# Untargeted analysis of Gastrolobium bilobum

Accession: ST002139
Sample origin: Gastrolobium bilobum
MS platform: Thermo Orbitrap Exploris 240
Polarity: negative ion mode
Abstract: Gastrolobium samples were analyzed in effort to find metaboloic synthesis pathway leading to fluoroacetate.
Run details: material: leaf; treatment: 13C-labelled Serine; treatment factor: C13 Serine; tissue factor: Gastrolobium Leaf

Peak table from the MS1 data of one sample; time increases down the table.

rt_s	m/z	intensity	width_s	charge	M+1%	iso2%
58	226.012	7.0e4	2	-	-	-
59	254.080	9.3e4	3	-	-	-
59	337.019	6.5e4	2	-	-	-
59	316.055	5.9e4	2	-	-	-
59	253.031	1.3e5	5	-	-	-
59	315.885	5.0e4	2	-	-	-
59	318.029	2.2e5	3	-	-	-
59	160.062	6.4e4	2	-	-	-
59	394.126	6.3e4	1	-	-	-
59	337.079	6.5e4	2	-	-	-
59	273.942	8.8e4	2	-	-	-
59	183.992	6.1e4	3	-	-	-
60	412.136	1.3e5	2	-	-	-
60	303.081	1.6e5	3	-	-	-
60	437.214	1.1e5	2	-	-	-
60	446.039	8.9e4	2	-	-	-
60	63.504	7.6e4	2	-	-	-
60	230.968	5.8e4	1	-	-	-
60	302.065	5.4e4	3	-	-	-
60	286.091	1.7e5	4	-	-	-
60	234.832	6.5e4	4	-	-	-
60	414.102	1.1e5	2	-	-	-
60	422.927	7.5e4	1	-	-	-
61	80.917	8.4e4	2	-	-	-
61	273.961	8.1e4	2	-	-	-
61	102.949	5.4e4	1	-	-	-
61	231.077	3.2e5	12	-	-	-
61	227.054	1.4e5	1	-	-	-
61	98.939	1.1e5	2	-	-	-
61	345.963	7.7e4	2	-	-	-
61	120.032	1.7e5	2	-	-	-
61	68.002	1.3e5	2	-	-	-
61	183.992	1.1e5	1	-	-	-
61	66.010	1.0e5	3	-	-	-
61	365.073	1.2e5	4	-	-	-
61	78.918	7.7e4	3	-	-	-
61	183.986	7.4e4	2	-	-	-
61	102.020	6.9e4	4	-	-	-
61	325.184	6.7e4	1	-	-	-
61	280.916	1.1e5	4	-	-	-
